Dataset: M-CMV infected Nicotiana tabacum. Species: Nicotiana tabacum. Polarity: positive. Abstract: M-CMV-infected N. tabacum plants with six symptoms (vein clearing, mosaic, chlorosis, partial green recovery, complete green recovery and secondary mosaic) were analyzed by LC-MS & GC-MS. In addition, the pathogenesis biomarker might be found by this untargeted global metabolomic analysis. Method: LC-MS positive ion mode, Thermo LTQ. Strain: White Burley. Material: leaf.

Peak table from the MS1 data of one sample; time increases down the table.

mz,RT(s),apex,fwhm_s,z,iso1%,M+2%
910.6,374,2.2e4,5,-,-,-
875.8,374,1.9e4,14,-,-,-
918.5,374,1.8e4,2,1,58,-
429.5,374,1.8e4,3,-,-,-
729.5,374,1.7e4,4,-,-,-
821.8,374,1.3e4,8,-,-,-
845.7,374,1.1e4,5,-,-,-
462.1,374,1.1e4,3,-,-,-
840.7,374,1.1e4,5,-,-,-
987.0,374,9.4e3,5,-,-,-
747.8,375,5.0e4,3,1,55,-
938.7,375,3.5e4,6,-,-,-
664.3,375,2.2e4,6,-,-,-
783.6,375,1.7e4,4,-,-,-
954.1,375,1.6e4,4,-,-,-
869.9,375,1.2e4,4,-,-,-
239.2,375,1.2e4,16,-,-,-
688.6,375,1.1e4,3,-,-,-
874.1,375,1.1e4,6,-,-,-
698.7,375,1.0e4,3,-,-,-
988.6,375,9.7e3,5,-,-,-
771.5,375,3.4e4,4,-,-,-
682.3,375,3.2e4,2,-,-,-
589.7,375,3.0e4,3,1,48,-
892.5,375,2.4e4,4,-,-,-
663.2,375,2.0e4,5,-,-,-
741.7,375,1.5e4,5,-,-,-
605.8,375,1.5e4,8,-,-,-
192.2,375,1.5e4,8,-,-,-
874.8,375,1.3e4,17,-,-,-
750.9,375,1.2e4,5,-,-,-
960.1,375,1.2e4,4,-,-,-
975.5,375,1.1e4,5,-,-,-
896.7,375,1.0e4,7,-,-,-
835.4,375,1.0e4,6,-,-,-
946.6,375,9.6e3,4,1,73,-
916.5,376,4.5e4,10,-,-,-
911.5,376,3.8e4,4,-,-,-
681.4,376,3.4e4,3,-,-,-
904.5,376,3.3e4,1,-,-,-
855.9,376,2.4e4,10,-,-,-
956.7,376,2.2e4,7,1,88,-
794.1,376,2.1e4,9,-,-,-
730.4,376,1.7e4,4,-,-,-
789.8,376,1.6e4,6,-,-,-
704.7,376,1.6e4,8,-,-,-
860.5,376,1.4e4,6,-,-,-
924.2,376,1.3e4,4,-,-,-
866.9,376,1.2e4,6,-,-,-
857.7,376,9.9e3,6,-,-,-
858.7,376,9.4e3,8,-,-,-
937.9,376,4.6e4,6,-,-,-
903.7,376,3.3e4,6,-,-,-
600.6,376,2.9e4,7,-,-,-
368.6,376,2.7e4,5,-,-,-
654.6,376,2.1e4,5,1,49,-
659.8,376,1.9e4,4,-,-,-
794.9,376,1.8e4,8,-,-,-
844.4,376,1.4e4,4,-,-,-
848.6,376,1.3e4,7,-,-,-
644.7,376,1.3e4,5,-,-,-
921.5,376,1.2e4,7,-,-,-
923.0,376,1.2e4,6,-,-,-
964.8,376,1.2e4,4,-,-,-
653.7,376,1.2e4,5,-,-,-
834.8,376,1.1e4,2,-,-,-
686.6,376,1.1e4,5,-,-,-
680.6,376,1.1e4,3,-,-,-
647.7,377,3.1e4,7,1,57,-
865.2,377,2.1e4,4,1,63,-
802.6,377,1.7e4,4,-,-,-
859.7,377,1.4e4,2,-,-,-
822.8,377,1.3e4,4,-,-,-
954.8,377,1.2e4,5,-,-,-
840.3,377,1.2e4,5,-,-,-
637.6,377,1.2e4,5,1,64,-
674.6,377,1.1e4,4,-,-,-
844.8,377,1.0e4,9,-,-,-
951.0,377,9.7e3,4,-,-,-
187.0,377,4.3e4,16,-,-,-
698.4,377,4.1e4,2,-,-,-
141.0,377,3.0e4,7,-,-,-
682.8,377,1.9e4,5,-,-,-
738.6,377,1.7e4,2,1,63,-
720.6,377,1.5e4,2,-,-,-
665.5,377,1.3e4,13,-,-,-
468.4,377,1.1e4,2,-,-,-
881.3,377,4.7e4,4,-,-,-
766.5,377,2.4e4,6,-,-,-
601.3,378,5.0e4,2,1,28,19
105.1,378,1.8e4,42,-,-,-
918.7,378,1.1e4,3,-,-,-
883.2,378,2.5e4,4,-,-,-
863.0,378,2.4e4,3,-,-,-
583.3,378,1.5e4,2,-,-,-
623.6,378,1.2e4,3,1,47,-
206.1,379,1.9e4,25,-,-,-
200.9,379,3.9e4,13,-,-,-
207.1,379,1.4e4,9,-,-,-
93.0,380,4.6e4,15,-,-,-
139.1,380,2.7e4,9,-,-,-
288.1,380,1.1e4,19,-,-,-
203.1,380,3.8e4,18,-,-,-
287.0,380,2.1e4,42,-,-,-
224.0,380,1.5e4,6,-,-,-
324.2,380,1.1e4,25,-,-,-
86.2,381,9.9e3,3,-,-,-
202.1,381,2.8e4,22,-,-,-
271.2,381,1.2e4,11,-,-,-
204.1,382,5.1e4,19,-,-,-
165.0,382,2.4e4,36,-,-,-
125.1,382,2.0e4,26,-,-,-
233.4,382,1.4e4,7,-,-,-
285.1,382,9.4e3,9,-,-,-
232.1,383,1.1e4,14,-,-,-
237.1,383,9.9e3,17,-,-,-
94.1,384,1.3e4,24,-,-,-
295.1,384,2.8e4,7,-,-,-
296.0,384,1.9e4,13,-,-,-
194.0,385,2.1e4,24,-,-,-
303.5,385,1.7e4,9,-,-,-
286.1,385,1.1e4,13,-,-,-
196.9,387,4.2e4,26,-,-,-
305.2,387,2.0e4,25,-,-,-
231.1,387,9.9e3,13,-,-,-
179.4,387,2.3e4,6,-,-,-
195.2,387,5.4e4,4,-,-,-
105.9,388,4.4e4,20,-,-,-
213.0,388,1.6e4,12,-,-,-
254.1,393,9.5e3,35,-,-,-
200.1,394,2.6e4,38,-,-,-
80.2,394,1.1e4,7,-,-,-
310.1,394,1.0e4,35,-,-,-
303.4,395,1.6e4,5,-,-,-
195.2,397,4.7e4,11,-,-,-
303.5,400,1.7e4,6,-,-,-
210.0,401,3.0e4,29,-,-,-
95.5,402,1.7e4,2,-,-,-
96.1,409,1.8e4,6,-,-,-
303.5,413,1.0e4,6,-,-,-
